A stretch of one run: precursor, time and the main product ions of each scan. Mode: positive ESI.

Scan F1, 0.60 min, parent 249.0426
> 20 % at m/z 129.003, 143.019, 147.014, 155.019, 159.014, 189.024, 249.045.
5–20 % at m/z 161.029, 173.029, 221.050.

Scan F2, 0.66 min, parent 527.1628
> 20 % at m/z 527.158.
5–20 % at m/z 219.017, 237.028, 261.028, 279.039, 365.105.
≤ 5 % at m/z 245.051, 317.074, 335.089, 347.096.

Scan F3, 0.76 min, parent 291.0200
> 20 % at m/z 103.024, 129.040, 131.019, 157.035, 173.030, 185.029, 201.024, 211.009, 229.019, 273.009.

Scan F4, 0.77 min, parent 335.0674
> 20 % at m/z 143.001, 157.011, 158.964, 161.012, 173.042, 200.975, 205.002, 237.000, 248.992, 289.091.

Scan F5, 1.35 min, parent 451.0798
> 20 % at m/z 161.019, 197.016, 259.017.
5–20 % at m/z 154.969, 187.032, 215.052, 237.034, 259.048, 269.094, 277.060.

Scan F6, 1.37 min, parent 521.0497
> 20 % at m/z 132.980, 147.033, 150.991, 190.986, 208.997, 231.018, 249.028, 307.033, 423.080.
5–20 % at m/z 347.066.

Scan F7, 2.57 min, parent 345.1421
> 20 % at m/z 163.060, 345.142.
5–20 % at m/z 327.131.

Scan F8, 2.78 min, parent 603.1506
> 20 % at m/z 427.121.
5–20 % at m/z 215.031, 603.152.
≤ 5 % at m/z 185.042, 209.081, 210.084, 233.042, 247.058, 265.068.

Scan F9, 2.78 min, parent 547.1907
> 20 % at m/z 177.055, 191.070, 371.167.
5–20 % at m/z 149.060, 195.065, 209.081.
≤ 5 % at m/z 85.029, 141.018, 159.044, 271.115.

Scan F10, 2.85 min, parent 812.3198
> 20 % at m/z 177.055, 209.081.
5–20 % at m/z 149.060, 191.070, 195.065.
≤ 5 % at m/z 227.091.

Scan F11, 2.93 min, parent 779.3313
> 20 % at m/z 163.075, 365.121, 373.183, 429.136.
5–20 % at m/z 209.080, 301.123, 329.158, 754.589.
≤ 5 % at m/z 245.977, 367.080.

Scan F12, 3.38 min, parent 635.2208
> 20 % at m/z 425.251, 441.246, 635.215.
5–20 % at m/z 423.235.
≤ 5 % at m/z 167.070, 203.053, 293.120, 409.183, 455.167, 617.278.

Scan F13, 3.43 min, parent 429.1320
> 20 % at m/z 429.135.
5–20 % at m/z 217.047, 249.073.
≤ 5 % at m/z 185.042, 203.053, 231.063, 235.057, 267.083, 267.120, 411.199.

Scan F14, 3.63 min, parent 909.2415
> 20 % at m/z 163.039, 439.102.
5–20 % at m/z 121.029, 285.039, 325.092, 421.091.
≤ 5 % at m/z 97.029, 181.050, 257.044, 271.061.

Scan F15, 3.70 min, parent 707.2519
> 20 % at m/z 545.199, 707.249.
5–20 % at m/z 383.133, 446.156.
≤ 5 % at m/z 85.029, 147.044, 163.075, 201.054, 365.122, 531.351.

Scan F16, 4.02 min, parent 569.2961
> 20 % at m/z 407.240, 569.296.
5–20 % at m/z 163.075, 391.245, 405.225.
≤ 5 % at m/z 164.079, 201.038, 203.052, 389.231, 423.235.

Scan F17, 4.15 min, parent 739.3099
> 20 % at m/z 163.039, 164.043, 381.152.
5–20 % at m/z 85.029, 207.099, 215.053, 325.090, 326.097, 363.141.
≤ 5 % at m/z 291.157.

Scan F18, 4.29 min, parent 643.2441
> 20 % at m/z 167.070, 181.050, 191.070, 431.203, 643.253.
5–20 % at m/z 163.076, 173.059, 225.075, 235.042, 263.091.

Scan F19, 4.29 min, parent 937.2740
> 20 % at m/z 177.055, 453.118.
5–20 % at m/z 145.028, 339.107, 435.108.
≤ 5 % at m/z 97.029, 117.034, 150.067.

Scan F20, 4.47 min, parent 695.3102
> 20 % at m/z 695.310.
5–20 % at m/z 467.189, 469.204.
≤ 5 % at m/z 119.152, 163.076, 312.347, 379.677, 538.425.

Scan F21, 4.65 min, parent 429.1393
> 20 % at m/z 190.062, 221.081, 429.137.
5–20 % at m/z 161.060, 189.054, 191.070, 193.086, 217.047, 347.091, 365.102.

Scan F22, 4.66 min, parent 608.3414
> 20 % at m/z 398.216, 608.339.
5–20 % at m/z 300.143, 406.294, 449.254, 510.266.
≤ 5 % at m/z 89.944, 221.947.

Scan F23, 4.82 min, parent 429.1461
> 20 % at m/z 159.044, 189.054, 190.062, 191.070, 217.047, 221.081, 365.102, 397.128.
5–20 % at m/z 175.040, 249.073.

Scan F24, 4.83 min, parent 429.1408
> 20 % at m/z 191.070, 429.137.
5–20 % at m/z 159.044, 189.054, 190.062, 217.047, 221.079, 249.073, 365.102, 397.129.

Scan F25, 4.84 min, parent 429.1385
> 20 % at m/z 191.070, 429.136.
5–20 % at m/z 159.044, 189.054, 190.062, 217.047, 221.081, 249.074, 365.103, 397.130.

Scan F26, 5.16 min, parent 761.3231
> 20 % at m/z 158.997, 170.996, 261.028, 275.043, 279.039, 293.054, 317.179, 321.049, 455.107, 715.321.

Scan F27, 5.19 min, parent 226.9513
> 20 % at m/z 90.977.
5–20 % at m/z 121.065, 149.060, 158.964, 177.055, 195.065, 209.080.
≤ 5 % at m/z 107.049, 161.970, 163.002.

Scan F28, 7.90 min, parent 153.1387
> 20 % at m/z 153.139.
5–20 % at m/z 89.003, 98.008, 112.018, 117.960.
≤ 5 % at m/z 79.997, 100.014, 101.012, 135.970, 140.975.

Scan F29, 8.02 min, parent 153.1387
> 20 % at m/z 153.139.
5–20 % at m/z 89.003, 98.008, 112.018, 117.960.
≤ 5 % at m/z 79.997, 100.014, 101.012, 135.970, 140.976.

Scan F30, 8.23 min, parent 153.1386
> 20 % at m/z 153.139.
5–20 % at m/z 89.002, 98.008, 117.960.
≤ 5 % at m/z 88.005, 100.014, 101.011, 112.018, 135.970, 140.976.

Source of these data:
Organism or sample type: Stachytarpheta cayennensis
Mass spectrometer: Q Exactive
Sample: material: plant; latitude and longitude as deposited: 21.62 N, 158.01 W; extract: methanol-water (4:1); method: C18 reverse phase, positive mode, Q Exactive
Study: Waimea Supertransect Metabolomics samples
